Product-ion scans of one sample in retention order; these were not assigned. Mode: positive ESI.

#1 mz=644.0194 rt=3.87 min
587.3337	100
165.1368	80
642.0067	59
336.1865	54
603.8047	54
468.4635	48
564.8864	45
622.9327	45
175.9372	41
308.0235	41
418.8832	41
434.0002	39
525.6779	36
495.7874	34
315.8608	29
232.2251	23
328.3385	13
297.7820	13
563.4941	11

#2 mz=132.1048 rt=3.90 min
132.1016	100
86.0968	58
113.9626	26
92.0068	20
111.0205	17
100.0118	16
119.9623	14
120.0159	8
85.9447	2

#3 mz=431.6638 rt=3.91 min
160.0463	100
161.0476	58
335.0966	43
123.1184	33
217.1314	30
220.0239	28
136.0779	27
300.0580	27
381.2135	26
140.0719	26
142.9436	26
181.0587	25
258.1682	23
369.1577	23
349.8538	22
406.8793	21
253.9403	20
334.8329	20
411.8255	20
396.9364	20
211.1507	17
408.8320	16
114.0375	16
351.8542	12
393.0472	6
347.8924	6

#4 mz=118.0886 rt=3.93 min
118.0874	100
98.9623	15

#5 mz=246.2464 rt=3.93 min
228.2270	100
214.0093	72
175.9736	50
229.1587	47
224.0531	46
115.0683	41
226.9572	33
106.0834	29
199.0593	12

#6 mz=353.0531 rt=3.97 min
271.0748	100
272.0772	66
273.0789	61
332.8794	58
174.0590	48
233.1881	48
313.8096	41
287.0725	40
276.9494	40
350.8384	33
309.1407	32
113.0373	29
193.9144	28
289.0773	28
257.7942	28
233.9044	26
209.9518	24
329.9836	22
330.0087	20
167.8668	17
273.1307	12

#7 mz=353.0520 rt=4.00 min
353.0526	100
174.0513	24
328.8153	21
285.9081	20
217.1454	18
189.0685	18
245.9009	17
264.1175	17
261.0149	16
185.9571	16
225.0298	15
233.9097	15
336.8493	15
271.0710	14
293.7854	13
273.0919	13
243.0835	13
145.0483	12
191.0770	12
338.0038	10
349.8279	10
259.0728	9
272.0707	8
323.0014	8
222.1577	7
255.0772	4
289.0778	4

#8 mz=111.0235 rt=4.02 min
109.0216	100
88.0059	83
99.0173	62
79.0212	52
88.0276	52
97.0129	43
100.0336	35
100.0121	33
87.9360	30
98.0105	30

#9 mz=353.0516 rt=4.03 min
341.7161	100
261.0271	97
327.8374	95
85.0545	88
335.1012	81
273.0930	79
271.0845	75
341.3736	72
337.2213	67
113.0956	64
137.0615	64
177.1327	62
266.8261	62
256.9502	61
233.9061	59
244.0765	59
319.0072	54
271.7776	53
274.1109	52
197.0482	51
305.1869	50
310.6750	47
273.8918	45
309.8911	12

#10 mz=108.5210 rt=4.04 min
98.0129	100
99.5127	60
100.5171	59
89.5067	53
90.5069	51
89.0021	44
98.5118	40
89.9442	32
97.5115	15
91.2644	7

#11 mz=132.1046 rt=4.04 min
132.1028	100
86.0963	47
120.0263	30
112.0262	21
113.9696	17
104.0519	16
95.0121	6
88.9130	5

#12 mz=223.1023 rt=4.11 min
149.0242	100
143.9753	24
167.0332	17
204.9291	13

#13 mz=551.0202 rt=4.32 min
95.0096	100
527.9963	76
498.7227	39
250.1219	38
306.8513	36
364.7508	35
528.6874	34
507.6629	33
362.8123	31
531.4990	30
338.8212	30
522.6917	29
271.1060	28
428.6973	28
219.7863	27
348.9709	27
269.8698	27
165.0275	25
528.4807	25
361.9461	24
549.1948	24
549.0184	23
279.7830	23
315.0815	23
268.9785	22
548.3446	21
536.9961	19
436.9548	19
491.7245	18
530.8442	15
367.8661	14
275.8037	9
334.8412	7
169.9837	6
468.7223	6
285.9562	5

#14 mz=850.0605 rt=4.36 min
808.0071	100
850.0498	33
808.9754	26
848.3929	25
848.0574	25
809.0233	24
837.1487	24
824.2954	19
755.7300	17
197.0958	16
382.1843	15
237.1335	15
752.1197	14
426.1909	14
442.2287	14
807.9150	13
265.1185	12
760.2039	12
772.4589	12
325.1833	12
385.1921	12
809.9943	12
225.0890	11
655.3423	11
359.9294	11
341.1593	11
565.8048	11
226.1210	11
211.1510	11
267.1769	11
267.1081	10
489.2733	10
524.2491	10
523.9431	10
554.2858	10
432.9345	10

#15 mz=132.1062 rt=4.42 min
132.1046	100
86.0972	29
99.5118	15
120.0290	14
109.5165	13
108.5158	13
118.5252	11
109.3277	6
108.5922	4
121.7497	3

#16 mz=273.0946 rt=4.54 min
273.0930	100
254.8195	7
271.0789	5
243.0746	5
247.0762	4
255.0742	3
231.0847	3
219.9911	2
226.0863	1

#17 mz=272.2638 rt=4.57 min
254.2453	100
250.8864	35
249.9082	27
231.9004	25
191.9810	23
100.0752	23
249.0852	15

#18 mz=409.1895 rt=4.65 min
160.0468	100
335.1081	31
251.1457	22
188.9947	17
386.3578	17
235.8104	15
120.0782	13
294.7906	13
201.0426	11
132.1017	10
250.1472	10
260.8156	8
260.7962	7

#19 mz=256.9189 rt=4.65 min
233.9023	100
205.8867	33
115.9640	33
243.9118	29
253.8821	28
209.1127	25
225.8151	23
215.8904	22
232.9087	20
189.8651	20
246.9058	18
251.9493	16
215.9250	7
181.0295	4
235.2355	3

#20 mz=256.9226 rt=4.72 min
251.9143	100
233.9013	64
235.8994	42
210.8814	40
185.8761	32
246.8957	32
238.9482	29
117.9640	28
231.8683	25
228.8991	23
207.8832	23
233.8758	21
183.8645	19

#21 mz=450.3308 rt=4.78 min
414.3011	100
432.3089	52
415.3024	31
433.3160	15
321.2654	14
215.1814	10
416.3170	10
450.3298	10
252.1644	7
339.2662	7
211.1344	6
395.8226	6
201.1605	6
229.1975	6
158.0787	6
257.1835	6
266.1736	6
81.0687	5
257.2241	5
133.1032	5
173.1436	5
265.2085	5
163.1127	5
199.1759	5
258.1861	5
216.1845	4
321.8034	4
147.1191	4
175.1529	4
308.2353	4
76.0531	4
99.0428	4
226.1512	4
241.1997	4
190.1660	4
109.1065	4

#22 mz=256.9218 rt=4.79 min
233.8991	100
251.9082	61
253.9095	30
225.8860	25
172.0302	19
192.8799	18
232.9118	18
252.9093	18
119.1012	17
207.8741	17
254.9424	16
194.8712	15
216.8841	13
228.8862	13
217.8693	11
235.8692	9
181.1156	9
171.9804	6

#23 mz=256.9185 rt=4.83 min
233.9012	100
115.9647	40
253.8840	20
207.8717	18
126.0577	17
111.0803	16
210.8853	16
235.8896	16
214.9572	15
189.8698	13
202.8713	12
216.8880	11
249.8548	11
133.9758	10
219.2129	10
192.8674	9
138.0606	8
237.9087	8
228.8823	7
241.1360	7
243.7855	6

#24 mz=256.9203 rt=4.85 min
233.9005	100
251.9133	81
232.9488	33
253.9068	32
234.0197	30
133.9769	27
192.8743	24
215.8908	24
234.9011	21
213.8991	21
194.8714	20
231.8919	19
232.9051	19
115.9714	19
235.8878	16
228.9008	15
238.0851	14
125.9816	10
219.8588	9
111.0977	6
256.9204	5

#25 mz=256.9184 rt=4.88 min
233.9014	100
189.8676	64
217.8858	57
115.9641	55
251.9774	49
238.8523	42
215.9261	40
233.7951	36
174.8601	35
197.9239	26
210.8861	26
202.8683	24
255.1992	22
215.8874	20
252.2048	14
233.9938	6
235.9040	5

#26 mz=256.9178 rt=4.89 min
233.9023	100
215.8980	45
238.9399	34
144.9826	31
251.9115	27
253.9039	26
255.1243	24
223.8914	24
135.0779	22
115.9644	20
207.8935	20
230.1106	20
235.8995	20
187.8764	19
252.9055	18
225.8908	18
228.8881	16
217.8592	16
217.8905	16
244.8882	15
210.8898	15
220.8775	14
162.1152	14
219.8598	13
234.9068	12
256.9191	9
205.2013	7
234.1708	6

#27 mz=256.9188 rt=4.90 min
233.9014	100
235.8935	48
233.9407	42
231.9834	36
251.9094	35
253.8760	27
192.8860	24
236.8839	24
203.8692	24
195.9114	23
135.9755	23
238.9349	23
232.8944	20
235.8681	19
147.9541	19
211.8859	18
228.8989	15
215.8833	15
252.9232	15
251.9555	14
234.9024	14
256.9178	14
215.9013	12
191.1805	4

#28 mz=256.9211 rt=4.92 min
251.9105	100
233.9012	73
192.8743	33
215.8925	29
228.9043	28
217.8782	26
235.8977	26
234.9054	21
248.9134	20
99.0816	19
167.9158	17
181.1611	17
117.9833	16
232.9103	16
223.8915	13
240.0911	11
239.7596	10
219.1938	10
212.8762	9
255.1618	3

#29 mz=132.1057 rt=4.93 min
132.1022	100
86.0973	86
113.0187	28
89.0077	21
100.0239	20
100.1001	5

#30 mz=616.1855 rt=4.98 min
557.1643	100
498.1494	77
499.1531	29
558.1661	21
614.1804	15
497.1406	13
559.1581	7
484.1271	7
500.1595	5
483.1251	4
481.1197	4
496.1559	4
471.1105	3
571.8901	3
555.1589	3
572.1338	3
496.1797	3
482.1039	2
468.1044	2
495.1707	2
544.1946	2
485.7828	2
345.7886	2
115.9642	2
583.1351	2
601.1581	2
556.2498	2
558.2830	2
469.1094	2
496.1192	2
466.1024	2
485.1312	2
599.4570	2
539.1513	2
541.1619	2
549.4327	2

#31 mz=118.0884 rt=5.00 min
118.0871	100
103.7147	18

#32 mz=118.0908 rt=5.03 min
118.0877	100
100.5132	36

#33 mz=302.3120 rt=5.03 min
302.3110	100
125.0331	26
188.8536	25
193.1215	20
283.2679	18
188.1306	16
176.0913	16
263.1465	15
198.9476	11
198.9077	11
277.9026	8

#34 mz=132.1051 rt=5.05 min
132.1026	100
86.0973	82
117.9635	18
112.0157	16
114.9581	7
111.1456	7

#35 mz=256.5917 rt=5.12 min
251.9175	100
233.9013	74
215.8980	58
123.0771	50
190.8764	50
231.9266	46
174.8661	45
151.1103	43
158.9893	43
243.8892	42
118.9583	41
228.8938	41
155.9483	37
191.0361	37
210.8823	36
115.9603	34
219.2110	34
133.9711	33
213.9167	27
254.8849	22
171.8675	20
251.8863	19
135.0764	17
249.2005	11
123.1172	9
215.9852	5

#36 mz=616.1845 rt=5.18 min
614.1569	100
557.1568	71
498.1546	43
320.7766	38
485.1274	38
528.1720	37
572.1363	34
513.1456	33
528.1498	31
572.1758	30
467.3353	28
510.1533	28
167.0374	28
425.7560	28
513.2611	27
497.1366	25
508.6547	25
555.1669	24
375.8965	24
556.2365	23
362.1575	23
556.1544	21
389.9401	20
500.1492	19
241.1227	18
499.1467	17
558.1729	17
563.9894	16
526.1322	15
573.1542	15
511.1161	14
218.0047	14
584.7116	14
524.1520	13
529.1576	13
348.1248	13

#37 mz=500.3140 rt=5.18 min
464.2789	100
149.1358	35
356.1934	30
105.0675	25
466.2902	23
483.2859	23
312.2834	19
340.2900	19
175.1544	18
240.1863	18
314.1429	18
498.2111	17
465.2856	16
497.2667	16
369.8340	15
229.1910	14
254.2074	14
482.3199	14
466.1153	13
354.1701	13
215.1873	12
479.8397	12
315.1306	11
183.8652	11
225.0838	11
346.8460	11
417.8850	11
202.1569	10
498.2943	9
159.1231	9
481.7646	9
419.7533	5
386.6871	4

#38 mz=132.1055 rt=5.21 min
132.1027	100
86.0996	69
111.0264	14
114.9621	12
115.9662	7
117.9585	6

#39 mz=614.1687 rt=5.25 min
572.1475	100
614.1630	86
526.1348	36
586.1605	35
558.1743	30
469.1241	28
601.3920	21
474.0224	21
519.7696	19
537.1438	18
611.2700	18
573.1485	17
497.1184	17
561.9537	16
513.6765	16
559.1484	16
330.7401	15
315.0144	15
538.1398	15
512.1386	15
410.9664	15
571.9412	15
500.1733	14
517.1021	14
458.1149	14
467.0709	13
344.9265	13
527.1829	13
397.8142	13
555.1603	13
513.1487	12
585.2678	12
557.1612	12
525.1334	11
486.1425	11
498.1474	10

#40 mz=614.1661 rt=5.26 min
614.1649	100
572.1464	65
557.1551	59
485.1381	56
558.1669	45
612.1880	43
595.6788	34
586.1733	33
528.1695	33
527.1337	31
539.5068	30
360.7252	30
584.9627	29
498.1609	28
571.1968	28
514.1407	26
557.0607	26
459.2914	26
498.0978	25
511.1500	25
481.1256	25
539.1554	25
499.1590	24
555.1540	24
331.3151	24
484.1646	24
554.1178	24
541.1745	23
252.9465	22
512.1340	22
574.1445	21
437.7490	21
469.1229	21
554.0552	21
527.1642	20
597.0343	20

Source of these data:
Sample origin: Homo sapiens
MS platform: maXis
Preparation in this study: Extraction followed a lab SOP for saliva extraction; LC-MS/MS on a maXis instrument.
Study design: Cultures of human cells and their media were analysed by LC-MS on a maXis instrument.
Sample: method: maXis; material: cell culture
Study: Human cell cultures
